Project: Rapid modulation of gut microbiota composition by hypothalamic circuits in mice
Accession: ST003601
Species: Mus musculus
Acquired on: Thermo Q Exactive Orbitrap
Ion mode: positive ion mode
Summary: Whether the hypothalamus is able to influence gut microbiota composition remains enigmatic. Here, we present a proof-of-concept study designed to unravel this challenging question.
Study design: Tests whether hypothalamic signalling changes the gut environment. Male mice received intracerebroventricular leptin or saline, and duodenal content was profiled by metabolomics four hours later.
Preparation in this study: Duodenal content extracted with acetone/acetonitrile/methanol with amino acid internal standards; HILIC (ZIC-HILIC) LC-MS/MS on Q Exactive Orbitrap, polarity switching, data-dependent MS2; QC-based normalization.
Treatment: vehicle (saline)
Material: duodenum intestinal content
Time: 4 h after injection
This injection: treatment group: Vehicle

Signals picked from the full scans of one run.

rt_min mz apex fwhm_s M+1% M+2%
7.25 173.0920 1.5e5 29 - -
7.25 170.0812 1.4e5 20 - -
7.25 174.1489 1.2e5 13 - -
7.25 394.1337 1.1e5 33 - -
7.25 187.1077 9.7e4 33 - -
7.25 402.2842 8.5e4 16 - -
7.25 172.1331 7.7e4 29 - -
7.25 300.2890 7.3e4 26 - -
7.25 463.2910 7.1e4 16 - -
7.25 146.0811 6.9e4 33 - -
7.25 377.3236 6.2e4 32 - -
7.25 110.5216 6.2e4 23 - -
7.25 162.0760 5.9e4 23 - -
7.25 93.0448 5.2e4 82 - -
7.30 86.0963 1.0e6 13 - -
7.30 316.2841 6.4e5 13 - -
7.30 812.5430 4.0e5 10 53 -
7.30 836.5432 3.3e5 10 48 -
7.30 73.0761 2.2e5 16 - -
7.30 215.1388 1.9e5 59 - -
7.30 514.3017 1.7e5 16 - -
7.30 152.0705 1.6e5 26 - -
7.30 136.0756 1.0e5 16 - -
7.30 442.3099 9.4e4 33 - -
7.30 142.0862 8.1e4 52 - -
7.30 334.2041 8.1e4 13 - -
7.30 526.3589 8.0e4 23 - -
7.30 140.0818 6.6e4 49 - -
7.30 179.0637 5.7e4 23 - -
7.30 174.1124 5.6e4 26 - -
7.36 196.0968 4.9e5 13 - -
7.36 83.0812 2.9e5 26 - -
7.36 400.2187 2.1e5 13 - -
7.36 83.0652 1.8e5 66 - -
7.36 387.2598 1.5e5 23 - -
7.36 170.0924 1.1e5 16 - -
7.36 197.0920 8.5e4 20 - -
7.36 410.2101 7.8e4 23 - -
7.36 182.0811 7.5e4 16 - -
7.36 206.0844 7.4e4 29 - -
7.36 355.2835 7.1e4 29 - -
7.36 127.0502 6.7e4 56 - -
7.36 181.0971 6.6e4 26 - -
7.36 121.0648 4.5e4 33 - -
7.41 84.0574 1.4e6 115 - -
7.41 60.0447 9.7e5 20 - -
7.41 497.1333 9.6e5 13 23 -
7.41 362.2100 9.6e5 20 17 -
7.41 514.1601 4.7e5 13 22 -
7.41 210.1123 4.7e5 16 - -
7.41 112.0505 4.6e5 16 - -
7.41 499.2506 3.8e5 10 - -
7.41 267.1448 3.6e5 13 - -
7.41 332.1884 3.6e5 13 - -
7.41 206.0922 2.1e5 10 - -
7.41 218.1035 1.6e5 13 - -
7.41 202.1437 1.4e5 13 - -
7.41 165.1022 1.4e5 23 - -
7.41 234.1235 1.2e5 13 - -
7.41 369.3511 1.0e5 82 - -
7.41 372.3105 8.4e4 69 - -
7.41 459.2630 7.7e4 26 - -
7.41 89.5066 6.7e4 46 - -
7.41 274.2008 5.6e4 16 - -
7.41 280.2631 5.4e4 92 - -
7.41 180.1018 5.3e4 36 - -
7.41 521.5120 5.1e4 23 - -
7.41 409.3138 4.7e4 56 - -
7.47 161.1072 1.7e6 13 - -
7.47 130.1590 1.6e6 52 9 -
7.47 88.0869 1.5e6 13 - -
7.47 788.5431 1.5e6 16 42 12
7.47 144.0807 1.4e6 13 - -
7.47 316.2226 1.4e6 29 - -
7.47 144.1019 1.4e6 16 6 -
7.47 148.0426 1.3e6 62 8 6
7.47 505.1926 6.2e5 13 - -
7.47 350.1011 5.1e5 20 - -
7.47 83.0809 4.9e5 29 - -
7.47 70.0652 4.0e5 26 - -
7.47 270.1333 3.7e5 49 - -
7.47 385.3419 3.6e5 13 - -
7.47 441.3065 3.3e5 26 - -
7.47 60.0810 2.7e5 26 - -
7.47 86.0599 2.6e5 59 - -
7.47 138.0548 1.9e5 13 - -
7.47 329.3238 1.4e5 82 - -
7.47 501.2657 1.0e5 13 - -
7.47 167.1179 7.6e4 56 - -
7.47 814.5525 7.0e4 13 - -
7.47 432.2798 6.9e4 23 - -
7.47 228.1957 6.7e4 29 - -
7.47 227.1751 6.6e4 13 - -
7.47 158.1175 6.5e4 23 - -
7.47 123.0854 6.3e4 20 - -
7.47 267.1715 6.3e4 23 - -
7.47 224.1279 6.0e4 16 - -
7.47 199.1804 5.8e4 13 - -
7.47 167.0814 4.3e4 42 - -
7.52 88.0756 1.2e6 16 - -
